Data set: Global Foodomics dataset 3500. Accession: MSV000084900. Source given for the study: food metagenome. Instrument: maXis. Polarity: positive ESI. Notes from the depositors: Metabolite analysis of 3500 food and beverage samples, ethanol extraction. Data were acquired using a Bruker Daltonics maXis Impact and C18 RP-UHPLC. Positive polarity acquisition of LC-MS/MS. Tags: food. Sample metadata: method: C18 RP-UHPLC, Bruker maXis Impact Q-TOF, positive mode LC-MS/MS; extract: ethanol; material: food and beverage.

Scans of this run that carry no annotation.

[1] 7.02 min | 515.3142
86.0963	5
104.1069	29
146.9814	16
184.0720	5
313.2735	25
314.2764	4
459.2484	100
460.2504	15
478.3290	7
515.3145	3

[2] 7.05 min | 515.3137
86.0962	4
104.1074	25
146.9809	17
184.0715	6
313.2736	25
459.2471	100
460.2515	15

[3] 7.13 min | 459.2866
120.9668	6
136.9315	10
145.9984	4
154.9426	5
172.9490	5
176.9917	42
192.9516	5
195.0032	4
210.9692	8
228.9750	5
266.2810	6
308.9495	7
337.2711	9
364.9686	4
399.2255	8
415.1942	3
417.2390	100
418.2405	16
419.2496	14
433.2024	11
434.2008	4
451.2151	9

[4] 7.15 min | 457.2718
120.9643	6
136.9308	16
145.9987	7
154.9400	17
176.9907	38
192.9581	11
210.9668	13
228.9795	11
234.9096	7
266.2835	24
267.2928	5
284.2971	13
290.9340	7
308.9432	9
337.2690	5
399.2271	9
415.1998	5
417.2375	100
418.2390	16
433.2013	29
438.2999	5
451.2121	32

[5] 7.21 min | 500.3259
86.0970	5
104.1066	34
146.9817	8
162.9457	3
180.9575	3
184.0726	6
443.2533	100
444.2557	17
445.2682	43
446.2726	3
462.3340	3

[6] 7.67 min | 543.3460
86.0964	4
104.1074	29
146.9809	12
184.0751	6
341.3036	14
487.2787	100
488.2849	17
506.3574	4

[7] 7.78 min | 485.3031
120.9646	5
136.9291	5
145.9989	3
154.9420	7
176.9913	27
184.0731	5
192.9570	5
195.0033	4
210.9666	4
228.9763	5
290.9365	4
294.3135	10
308.9402	4
312.3281	5
313.3260	3
365.3001	4
427.2577	5
445.2679	100
446.2734	12
461.2332	12
462.2362	3
479.2421	6

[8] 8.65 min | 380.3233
86.0966	6
124.9990	16
184.0728	100
264.2679	66
265.2729	12

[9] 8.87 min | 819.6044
146.9819	16
184.0731	100
185.0765	7
613.5578	7
631.5662	8
632.5723	3
635.5370	12
636.5410	4
759.5309	52
760.5356	20
761.5359	6
819.6084	17

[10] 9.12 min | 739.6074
184.0730	42
381.2978	100
382.3009	25

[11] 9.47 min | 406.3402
124.9993	16
184.0731	100
185.0739	11
262.2541	4
264.2682	37
265.2717	9

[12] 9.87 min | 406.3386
86.0970	4
125.0001	10
184.0728	100
185.0785	3
264.2700	39
265.2769	7

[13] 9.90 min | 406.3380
86.0967	6
125.0001	14
184.0726	100
262.2525	4
264.2665	26
265.2718	5

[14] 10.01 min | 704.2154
167.0548	7
184.0725	11
223.0646	35
225.0447	11
281.0500	14
285.0087	25
297.0813	8
299.0614	48
300.0641	15
339.2904	25
341.0197	13
355.0695	100
356.0726	40
357.0682	22
359.0298	35
360.0326	14
361.0244	9
371.1002	29
372.1017	11
373.0895	9
429.0882	21
430.0847	9

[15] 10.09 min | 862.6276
146.9814	10
184.0730	36
236.2362	7
252.2667	8
264.2690	100
265.2737	17
282.2794	16
305.9800	14
490.5035	5
502.4960	14
503.5027	7
520.5086	70
521.5118	31
522.5135	8
605.5466	8
677.5486	12
678.5584	5
801.5416	12
802.5438	5
844.6161	11
845.6131	7
860.6151	13

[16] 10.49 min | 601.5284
601.5266	100

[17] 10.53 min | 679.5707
184.0722	15
677.4750	3
679.5748	100

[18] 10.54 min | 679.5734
184.0740	18
185.0782	6
677.4704	5
679.5736	100

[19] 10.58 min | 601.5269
317.1623	5
557.5042	10
558.5018	5
601.5247	100

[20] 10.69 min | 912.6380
184.0746	5
283.0215	1
283.9989	3
305.9800	2
746.6075	1
769.5992	1
912.6404	100

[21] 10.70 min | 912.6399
184.0729	10
185.0747	1
283.0213	2
284.0006	4
305.9792	6
709.5043	1
746.6070	2
768.5915	2
769.5864	1
910.5208	2
912.6390	100

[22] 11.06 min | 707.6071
704.5308	1
705.4789	1
705.5982	2
707.6064	100

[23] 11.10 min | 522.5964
184.0730	13
522.5972	100

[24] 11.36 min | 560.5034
282.2779	2
560.5026	100

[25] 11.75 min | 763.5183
101.0712	100
102.0738	4
184.0736	19
709.5125	10

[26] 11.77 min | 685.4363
685.4368	100

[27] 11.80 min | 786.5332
123.0900	8
124.0865	100
125.0808	23
127.0879	6
184.0729	27
495.2694	4
551.3313	7
607.3980	4
608.4031	4
663.4571	6

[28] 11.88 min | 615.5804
615.5797	100

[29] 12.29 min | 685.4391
685.4368	100
685.5296	3

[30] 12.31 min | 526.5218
268.2994	11
270.2796	100
271.2817	21
283.2618	96
284.2673	17
285.2710	5
523.6005	41
524.5991	8
526.5186	91

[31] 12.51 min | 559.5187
559.3809	3
559.4295	3
559.5185	100

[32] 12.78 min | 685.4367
617.5153	44
618.5144	18
619.5118	4
685.4343	100

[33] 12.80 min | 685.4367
181.0833	4
617.5149	7
618.5152	4
683.6216	4
685.4354	100

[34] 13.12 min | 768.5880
146.9813	8
184.0732	100
185.0760	4
563.5421	6
709.5153	19
710.5176	8
768.5881	16
